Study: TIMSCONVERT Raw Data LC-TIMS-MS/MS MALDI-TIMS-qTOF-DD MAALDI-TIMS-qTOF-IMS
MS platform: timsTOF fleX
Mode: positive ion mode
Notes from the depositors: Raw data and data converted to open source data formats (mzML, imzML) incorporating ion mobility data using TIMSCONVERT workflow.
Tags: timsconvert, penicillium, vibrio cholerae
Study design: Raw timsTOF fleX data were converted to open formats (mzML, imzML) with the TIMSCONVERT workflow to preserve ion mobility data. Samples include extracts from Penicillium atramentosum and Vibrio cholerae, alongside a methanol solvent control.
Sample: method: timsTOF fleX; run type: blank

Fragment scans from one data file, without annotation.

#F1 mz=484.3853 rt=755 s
# mz;Rel. Int.
467.3610;100
467.3576;48
484.3863;45
467.3644;39
484.3898;37
133.0888;22
484.3828;21
133.0870;17
97.1022;17
311.1225;17

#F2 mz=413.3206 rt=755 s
# mz;Rel. Int.
413.3247;100
413.3215;21
371.1670;13
299.2304;10
133.0906;9
373.2401;9
207.1214;8
371.1578;8
206.1242;7
397.2912;7

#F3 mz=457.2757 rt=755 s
# mz;Rel. Int.
457.2798;100
457.2765;18
418.0222;10
366.2180;9
159.1169;9
411.2776;9
311.0862;8

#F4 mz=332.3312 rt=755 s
# mz;Rel. Int.
332.3356;100
332.3327;47
240.2729;9
119.0865;7
119.0848;5
103.0552;2
241.7792;1

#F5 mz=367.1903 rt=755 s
# mz;Rel. Int.
367.1924;100
367.1955;70
367.1894;34
367.1864;15
142.9359;9
322.2782;7
270.3191;6
133.0906;6
350.3035;5
117.0723;5

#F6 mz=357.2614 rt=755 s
# mz;Rel. Int.
357.2616;100
357.2646;53
357.2587;28
148.0786;4
299.2031;3
95.0853;2

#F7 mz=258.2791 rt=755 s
# mz;Rel. Int.
258.2812;100
258.2863;18
258.2838;16
257.2664;10

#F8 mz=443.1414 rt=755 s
# mz;Rel. Int.
443.1373;100
443.1407;48
189.0421;25
217.1279;22
219.0509;22
443.1440;21
114.0282;14
443.1473;14
275.2257;12
107.9734;7

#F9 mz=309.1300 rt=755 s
# mz;Rel. Int.
309.1327;100
309.1299;21
196.0920;11
107.9701;5
206.1038;4

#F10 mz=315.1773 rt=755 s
# mz;Rel. Int.
315.1801;100
315.1773;57
315.1745;34
166.9860;17
213.0744;16
251.1165;15
171.0579;15
273.0567;15
142.0267;12
225.0934;12

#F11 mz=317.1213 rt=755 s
# mz;Rel. Int.
235.8548;100
233.8569;75
133.9305;73
135.9277;33
234.8584;26
98.9610;21
128.9664;20
287.1147;19
126.9679;18
251.8733;18

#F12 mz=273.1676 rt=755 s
# mz;Rel. Int.
273.1690;100
273.1716;29
273.1664;13
272.1565;5
272.1591;4
272.1904;4
273.0071;2

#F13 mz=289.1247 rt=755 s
# mz;Rel. Int.
289.1291;100
289.1237;94
289.1264;70
289.1318;27
289.1211;25
289.1157;21
289.2581;16

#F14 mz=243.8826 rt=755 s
# mz;Rel. Int.
158.0125;100
201.1250;89
123.0824;57

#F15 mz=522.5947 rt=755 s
# mz;Rel. Int.
522.6005;100
522.5933;53
298.3536;14

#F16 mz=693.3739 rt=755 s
# mz;Rel. Int.
693.3683;100
119.1262;95
308.8133;89
691.3641;40

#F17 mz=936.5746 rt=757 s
# mz;Rel. Int.
936.5739;100
936.5690;59
105.0703;48
105.0719;47
133.0888;41
936.5642;37
121.0675;30
177.1147;24
147.0823;24
936.5787;24

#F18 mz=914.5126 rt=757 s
# mz;Rel. Int.
914.5074;100
397.1306;32
914.5217;29
109.0649;26
785.3286;23
912.5014;21
512.2159;19
912.5109;18
749.5516;18
768.3977;17

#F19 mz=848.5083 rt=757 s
# mz;Rel. Int.
105.0719;100
105.0703;68
848.5141;67
848.5187;62
133.0888;58
133.0870;44
105.0735;37
848.5095;22
131.0855;21
106.0754;19

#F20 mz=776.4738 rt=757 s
# mz;Rel. Int.
105.0703;100
105.0719;43
776.4745;42
776.4833;28
776.4702;23
776.4789;21
106.0754;15
776.4657;13
121.0658;12
133.0906;10

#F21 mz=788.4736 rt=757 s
# mz;Rel. Int.
788.4803;100
105.0703;71
133.0851;67
121.0640;57
788.4759;46
105.0687;42
117.0928;38
133.0888;37
105.0719;31
149.1054;27

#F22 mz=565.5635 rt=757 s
# mz;Rel. Int.
565.5714;100
281.2991;16
310.3314;14
300.3111;12
327.3419;12
327.2876;8
130.1626;7
309.3245;7
328.3434;7
310.3147;7

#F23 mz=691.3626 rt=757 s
# mz;Rel. Int.
691.3682;100
689.4333;19
105.0719;19
689.3918;14
455.2377;13
214.2316;13
130.1608;13
133.0888;11
631.3988;11
106.0754;11

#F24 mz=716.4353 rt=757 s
# mz;Rel. Int.
105.0719;100
716.4348;74
105.0703;59
716.4433;55
716.4391;51
133.0870;45
131.0873;41
716.4306;36
106.0770;30
149.0996;26

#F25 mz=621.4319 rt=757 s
# mz;Rel. Int.
621.4320;100
621.4399;40
233.1952;19
102.1285;16
125.0980;16
293.1521;15
270.3191;12
352.1842;10
512.4234;9
99.0836;8

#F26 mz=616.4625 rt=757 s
# mz;Rel. Int.
616.4626;100
616.4666;63
616.4587;38
616.4705;37
599.4320;23
217.1046;14
133.0851;13
187.1068;13
529.3777;12
97.1006;12

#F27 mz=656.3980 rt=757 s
# mz;Rel. Int.
105.0703;100
656.3996;92
656.4036;58
121.0675;55
133.0870;49
656.3955;44
105.0719;38
455.2377;33
639.3774;28
656.4077;26

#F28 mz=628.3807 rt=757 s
# mz;Rel. Int.
105.0719;100
628.3846;61
628.3885;52
611.3569;52
105.0703;30
105.0735;29
494.1876;29
611.3647;28
543.2953;26
133.0870;24

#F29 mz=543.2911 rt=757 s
# mz;Rel. Int.
543.2953;100
543.2916;38
543.2990;31
142.9415;9
142.9434;4
525.4075;3
142.9396;2
327.2047;2
541.3853;2
107.0542;2

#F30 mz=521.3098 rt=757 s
# mz;Rel. Int.
441.3594;100
441.3561;47
441.3528;47
442.3593;32
441.3627;20
442.3626;11
442.3659;11
443.3602;9
521.3152;7
441.3860;5

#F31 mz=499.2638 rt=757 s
# mz;Rel. Int.
499.2697;100
499.2662;32
142.9396;27
102.1301;23
142.9434;18
100.1151;16
133.0888;14
102.1285;14
457.3272;11
481.3652;10

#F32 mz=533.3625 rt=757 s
# mz;Rel. Int.
533.3665;100
533.3702;60
533.3629;51
533.3592;22
495.1541;11
207.1055;9
321.1699;8
496.2412;7
142.9377;7
493.1518;6

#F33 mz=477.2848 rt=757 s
# mz;Rel. Int.
397.3322;100
397.3290;52
397.3353;28
397.3259;25
398.3376;20
398.3313;17
398.3282;10
398.3345;9
213.1643;6
96.9232;5

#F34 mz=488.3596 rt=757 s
# mz;Rel. Int.
488.3662;100
471.3289;56
488.3593;54
121.0658;39
472.3449;35
367.1894;34
472.3380;33
471.3391;27
473.3380;27
277.2244;26

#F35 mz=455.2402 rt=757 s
# mz;Rel. Int.
455.2444;100
455.2411;44
455.2377;21
455.2343;19
142.9415;15
142.9377;9
371.1609;7
103.0408;5
239.1523;5
395.1585;4

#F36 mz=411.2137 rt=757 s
# mz;Rel. Int.
411.2199;100
411.2167;31
411.2135;29
411.2103;19
393.3230;11
372.1754;8
371.1670;6
349.2928;6
371.2370;5
371.1639;5

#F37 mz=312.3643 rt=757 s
# mz;Rel. Int.
312.3641;100
312.3669;97
312.3613;77
312.3250;24
312.3697;24
312.3306;7

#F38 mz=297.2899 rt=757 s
# mz;Rel. Int.
297.2873;100
102.1285;86
101.0724;79
95.0899;75
255.2906;69
297.2927;58
254.2892;47
256.2687;31

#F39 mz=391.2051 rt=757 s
# mz;Rel. Int.
391.2072;100
391.2104;85
293.9860;17
135.9609;16
289.1318;14
389.2313;14
107.9685;13
332.1196;10
245.1400;9
360.0748;8

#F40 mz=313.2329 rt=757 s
# mz;Rel. Int.
313.2361;100
313.2333;38
269.1175;7
108.0900;6
264.0630;1
273.0750;1

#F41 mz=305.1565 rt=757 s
# mz;Rel. Int.
305.1585;100
305.1558;63
142.0606;8
220.9776;6
229.1061;5
216.9999;5
273.0985;4

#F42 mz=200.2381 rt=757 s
# mz;Rel. Int.
200.2407;100
200.2385;50
116.1456;8
116.1439;5
117.1492;1

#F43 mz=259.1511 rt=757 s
# mz;Rel. Int.
259.1531;100
217.0790;9
197.0203;8

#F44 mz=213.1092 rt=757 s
# mz;Rel. Int.
176.1213;100
176.1171;66
106.0673;28

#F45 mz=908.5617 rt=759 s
# mz;Rel. Int.
908.5532;100
133.0870;92
908.5627;49
101.0629;36
908.5484;35
137.0576;35
177.1126;30
134.0897;29
105.0735;28
270.3139;27

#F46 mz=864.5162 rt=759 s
# mz;Rel. Int.
105.0719;100
864.5252;93
133.0870;78
105.0703;54
765.5486;44
130.1572;43
765.5268;35
175.1015;33
147.0823;33
506.3033;30

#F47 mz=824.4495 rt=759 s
# mz;Rel. Int.
824.4559;100
499.2627;37
105.0703;30
586.2578;26
822.5060;22
543.2916;21
515.2748;20
563.4351;11
738.4911;10
449.3597;6

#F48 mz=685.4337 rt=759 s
# mz;Rel. Int.
685.4350;100
685.4433;70
384.1908;23
227.1442;17
508.4462;13
665.5325;11

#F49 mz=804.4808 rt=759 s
# mz;Rel. Int.
105.0719;100
804.4909;90
105.0703;74
804.4775;24
225.1266;19
131.0964;15
131.0910;14
105.0735;13
121.0675;13
225.1314;13

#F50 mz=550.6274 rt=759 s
# mz;Rel. Int.
550.6314;100
550.6277;60
550.6351;40
459.9839;1
547.5505;1

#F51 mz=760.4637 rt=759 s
# mz;Rel. Int.
105.0719;100
760.4633;92
760.4677;66
105.0703;62
760.4720;53
760.4590;46
105.0735;28
106.0738;28
131.0873;26
133.0888;24

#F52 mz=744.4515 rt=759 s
# mz;Rel. Int.
744.4508;100
744.4551;58
105.0735;44
105.0703;38
121.0658;37
105.0719;32
121.0640;32
744.4594;31
133.0851;31
105.0654;29

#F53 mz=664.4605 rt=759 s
# mz;Rel. Int.
664.4689;100
664.4648;58
664.4608;35
664.4567;25
147.0765;20
662.4378;18
133.0851;16
145.1244;14
277.2218;13
177.1231;12

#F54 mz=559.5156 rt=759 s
# mz;Rel. Int.
559.5183;100
97.0991;8
100.0787;8
143.1173;7
102.1301;7
239.1914;5
200.2385;5
130.1590;5
377.4128;5
501.3623;4

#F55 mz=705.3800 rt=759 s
# mz;Rel. Int.
705.3831;100
705.3789;64
705.3873;21
141.0565;15
471.2362;10
359.0710;10
703.4538;9
623.3165;9
703.4328;9
150.0679;8

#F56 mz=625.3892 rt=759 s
# mz;Rel. Int.
625.3973;100
625.3934;59
625.3895;20
209.0727;8
121.0693;6
419.2476;5
165.0212;5
499.2733;5
588.3602;5
131.0910;5

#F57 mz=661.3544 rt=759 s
# mz;Rel. Int.
661.3604;100
661.3564;25
193.0106;18
117.0945;17
493.1447;10
659.3787;9
496.1990;4
460.2449;2

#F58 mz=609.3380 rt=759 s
# mz;Rel. Int.
609.3424;100
609.3385;28
609.3776;1
609.3698;1
609.3112;1

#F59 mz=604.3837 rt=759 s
# mz;Rel. Int.
604.3829;100
177.1294;59
263.1650;54
207.1032;50
475.2343;32
264.1683;24
121.0675;21
121.0640;20
163.0782;17
263.1727;16

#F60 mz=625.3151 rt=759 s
# mz;Rel. Int.
625.3144;100
625.3065;48
625.3223;45
625.3104;44
455.2444;31
455.2579;22
125.0980;18
371.1030;16
445.1222;16
456.2464;16
